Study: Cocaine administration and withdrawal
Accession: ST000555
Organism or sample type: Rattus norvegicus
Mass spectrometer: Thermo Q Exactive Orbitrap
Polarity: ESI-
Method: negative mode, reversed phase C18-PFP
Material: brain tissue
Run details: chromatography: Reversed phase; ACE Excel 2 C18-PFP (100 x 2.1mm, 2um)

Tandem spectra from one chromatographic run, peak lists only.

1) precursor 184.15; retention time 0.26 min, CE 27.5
57.06 7
69.01 8
88.96 40
97.03 8
100.89 32
109.02 30
112.92 5
121.09 8
122.15 8
123.19 6
125.04 14
138.99 100
140.21 16
141.05 27
153.11 5
155.02 22
165.05 71
166.95 17

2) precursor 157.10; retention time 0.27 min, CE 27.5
85.07 2
94.93 1
99.04 1
112.77 7
139.01 7
157.08 100

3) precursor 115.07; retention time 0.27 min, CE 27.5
70.96 3
96.99 1
114.97 100

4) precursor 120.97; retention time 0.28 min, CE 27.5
76.97 4
93.02 1
121.03 100

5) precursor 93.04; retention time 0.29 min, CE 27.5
92.91 100

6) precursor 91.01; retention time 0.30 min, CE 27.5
58.87 5
70.99 7
88.91 3
90.90 100

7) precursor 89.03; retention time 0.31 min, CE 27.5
88.08 7
88.94 100

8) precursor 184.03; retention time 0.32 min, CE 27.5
68.93 16
71.13 11
89.05 82
96.86 20
100.96 28
109.36 5
113.19 9
119.96 4
120.70 5
123.23 9
124.75 15
138.98 100
140.13 22
141.16 4
146.97 9
155.04 10
164.95 95
165.98 24

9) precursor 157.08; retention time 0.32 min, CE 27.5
71.08 1
99.05 1
113.01 4
128.03 1
139.07 5
157.06 100

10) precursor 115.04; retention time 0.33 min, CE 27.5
58.90 1
96.96 2
114.99 100

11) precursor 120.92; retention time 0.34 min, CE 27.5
77.03 3
87.91 1
93.07 1
120.97 100

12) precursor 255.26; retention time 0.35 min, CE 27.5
112.72 3
141.05 3
177.00 3
192.98 7
199.01 3
209.29 5
210.17 3
210.88 5
212.09 6
223.98 2
225.95 4
232.12 10
236.87 100
238.00 14
238.80 2
240.43 2
245.42 4
255.43 26

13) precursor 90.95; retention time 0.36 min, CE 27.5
58.96 4
71.00 8
88.87 2
90.89 100

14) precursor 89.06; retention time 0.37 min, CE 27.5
88.02 10
88.97 100

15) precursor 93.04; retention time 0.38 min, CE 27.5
73.09 1
92.92 100

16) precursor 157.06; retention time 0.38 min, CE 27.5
86.10 1
101.01 1
112.98 5
113.76 1
127.10 1
139.02 4
157.17 100

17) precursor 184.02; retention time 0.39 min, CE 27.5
69.12 10
85.17 6
88.88 54
101.01 20
109.10 21
110.95 6
112.31 9
113.10 7
124.96 6
137.08 11
138.97 84
139.86 39
142.05 10
153.50 16
155.09 12
165.06 100
166.02 6
167.11 8

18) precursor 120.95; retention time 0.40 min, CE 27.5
76.97 3
92.99 1
120.95 100

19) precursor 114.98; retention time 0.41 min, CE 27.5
70.98 1
97.08 1
115.06 100

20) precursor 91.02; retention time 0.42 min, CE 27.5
59.02 5
70.94 9
88.94 5
90.91 100

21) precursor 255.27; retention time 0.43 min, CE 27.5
168.94 3
211.09 5
212.11 5
235.92 15
236.91 100
237.87 3
240.16 3
245.94 2
246.63 8
255.07 14

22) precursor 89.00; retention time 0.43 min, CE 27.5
88.94 100

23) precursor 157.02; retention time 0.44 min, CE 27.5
73.05 1
97.12 1
111.19 2
111.91 1
113.02 9
128.89 2
138.98 7
157.01 100

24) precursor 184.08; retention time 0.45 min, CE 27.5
69.04 12
73.16 5
88.99 55
96.90 12
100.74 8
109.34 15
110.80 10
123.25 5
125.01 6
137.12 5
139.10 100
140.19 18
141.11 17
152.80 4
154.20 12
165.02 79
165.95 9
166.86 8

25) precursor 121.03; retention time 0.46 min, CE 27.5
76.92 5
121.05 100

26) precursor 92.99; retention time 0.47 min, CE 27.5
92.88 100

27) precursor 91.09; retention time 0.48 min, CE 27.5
58.96 4
70.80 7
88.88 5
91.03 100

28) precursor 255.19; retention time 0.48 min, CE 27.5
151.25 3
164.03 2
165.14 2
179.82 6
197.09 2
209.98 6
210.92 8
212.01 2
227.07 8
235.45 19
236.88 100
237.93 5
239.04 3
245.99 5
255.02 23

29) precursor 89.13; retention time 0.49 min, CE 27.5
88.07 10
88.95 100

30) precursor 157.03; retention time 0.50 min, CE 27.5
59.17 1
85.01 1
98.91 1
111.15 1
112.88 12
117.02 1
123.96 1
125.09 1
126.98 1
139.02 9
157.04 100

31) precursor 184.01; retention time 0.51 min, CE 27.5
57.05 6
68.79 11
89.06 64
92.09 4
93.15 4
99.04 6
101.17 9
108.83 8
119.09 4
123.16 6
124.94 3
139.02 100
139.91 16
140.95 15
155.24 5
164.80 50
165.82 26
167.17 6

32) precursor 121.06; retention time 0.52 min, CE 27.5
76.86 4
93.88 1
120.94 100

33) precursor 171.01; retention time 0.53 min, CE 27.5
125.10 4
126.92 100
153.05 11
171.07 49

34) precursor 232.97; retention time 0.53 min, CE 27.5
145.01 100
171.06 20
214.90 5

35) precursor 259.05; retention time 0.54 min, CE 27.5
241.11 100

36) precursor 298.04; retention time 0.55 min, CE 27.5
112.91 3
140.01 2
156.89 29
236.03 18
280.04 100

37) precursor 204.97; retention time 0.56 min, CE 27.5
124.94 100
161.09 3
186.84 66

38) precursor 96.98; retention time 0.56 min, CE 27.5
78.97 1
97.04 100

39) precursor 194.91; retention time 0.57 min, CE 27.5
96.85 6
176.92 100

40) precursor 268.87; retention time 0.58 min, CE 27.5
96.97 4
170.94 100
250.91 4

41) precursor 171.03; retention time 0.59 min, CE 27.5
78.84 100
152.88 3
171.01 3

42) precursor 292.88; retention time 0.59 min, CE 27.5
194.87 100

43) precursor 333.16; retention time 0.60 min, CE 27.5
152.98 100
240.96 34
241.96 2

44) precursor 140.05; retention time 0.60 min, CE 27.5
78.92 100
139.88 37

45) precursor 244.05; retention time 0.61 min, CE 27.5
96.90 100
146.02 27
167.93 3
180.61 5
181.75 88
197.86 3
198.62 10
199.68 67

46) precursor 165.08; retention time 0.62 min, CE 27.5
75.00 8
84.95 3
99.00 2
128.95 37
146.99 100
164.96 12

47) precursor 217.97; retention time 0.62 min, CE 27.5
168.06 100

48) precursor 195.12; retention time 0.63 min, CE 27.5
74.98 2
98.89 5
128.92 100
158.87 17
177.05 34

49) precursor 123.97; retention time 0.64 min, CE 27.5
124.07 100

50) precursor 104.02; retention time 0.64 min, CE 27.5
73.99 1
104.10 100

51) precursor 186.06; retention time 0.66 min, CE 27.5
91.00 8
91.92 21
92.96 14
115.98 14
116.92 9
118.07 30
121.98 12
122.90 15
123.96 29
134.97 14
136.12 9
140.96 14
146.05 13
147.03 30
147.97 36
165.85 37
167.05 100
167.98 61

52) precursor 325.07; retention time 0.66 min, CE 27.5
127.04 5
142.99 2
144.99 100
178.98 24

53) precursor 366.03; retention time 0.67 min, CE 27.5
113.00 3
142.97 5
160.98 8
178.94 100
180.04 3
184.02 3
185.02 22
186.06 31
246.13 3
276.07 17
279.98 5
280.84 4
282.07 3
303.95 3
305.16 3
306.00 4
310.97 4
320.91 8

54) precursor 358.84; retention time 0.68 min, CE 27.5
166.86 29
168.08 37
171.25 9
220.92 33
238.90 8
242.01 11
272.18 7
273.06 64
274.00 100
274.90 17
288.02 9
289.00 10
293.04 9
296.99 7
313.96 9
314.92 15
340.13 11
341.16 13

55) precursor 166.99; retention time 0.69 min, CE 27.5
123.87 39
124.85 1
166.95 100

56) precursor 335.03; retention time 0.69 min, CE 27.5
167.08 100

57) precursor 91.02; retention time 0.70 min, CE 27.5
59.07 2
71.05 3
89.05 4
91.13 100

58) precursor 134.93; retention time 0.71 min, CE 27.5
91.00 100
135.02 5

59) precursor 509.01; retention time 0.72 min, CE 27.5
166.89 100

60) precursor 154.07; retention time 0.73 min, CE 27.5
92.98 1
107.97 1
109.07 2
110.03 1
118.04 1
136.04 15
136.94 13
153.96 100

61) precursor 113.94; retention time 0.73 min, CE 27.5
114.04 100

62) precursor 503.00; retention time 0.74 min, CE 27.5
160.95 6
179.02 12
221.02 22
262.91 15
280.34 5
280.96 28
340.50 3
341.12 9
400.81 2
424.99 100
442.83 7
466.95 3
484.29 9
485.00 67

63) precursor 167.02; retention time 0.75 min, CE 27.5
102.05 1
107.00 4
123.90 37
125.02 2
166.97 100

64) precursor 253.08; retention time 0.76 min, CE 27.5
87.03 6
89.01 25
91.01 11
100.92 45
106.71 3
113.02 29
119.01 35
124.99 2
130.89 15
142.98 38
148.94 7
150.39 3
151.04 9
160.93 47
178.95 100

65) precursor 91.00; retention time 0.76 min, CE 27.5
59.03 2
70.97 4
88.98 2
91.08 100

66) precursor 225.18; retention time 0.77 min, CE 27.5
88.02 3
110.04 2
154.03 100
155.08 4
163.06 30
181.14 5
207.00 10

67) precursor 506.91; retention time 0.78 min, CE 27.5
253.10 100

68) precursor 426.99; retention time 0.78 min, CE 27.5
131.02 4
173.22 100

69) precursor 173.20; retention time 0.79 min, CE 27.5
112.99 3
129.10 3
130.99 100
154.95 7
156.00 3
173.01 28

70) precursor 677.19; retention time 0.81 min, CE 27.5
221.19 5
280.89 4
323.16 5
340.97 60
383.19 5
424.23 2
425.01 21
443.01 4
484.93 3
502.54 9
503.18 100

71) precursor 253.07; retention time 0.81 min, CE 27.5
87.04 5
89.00 24
90.97 20
101.01 57
106.74 2
112.94 33
118.97 36
125.00 4
130.88 13
143.03 42
148.99 6
150.92 19
160.98 80
178.99 100

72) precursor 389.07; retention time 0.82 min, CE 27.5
165.00 55
285.00 36
328.08 18
372.01 100

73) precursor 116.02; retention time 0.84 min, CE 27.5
116.07 100

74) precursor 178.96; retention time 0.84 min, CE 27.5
77.00 1
135.23 3
136.03 35
137.07 1
143.05 1
150.80 1
161.07 4
178.98 100
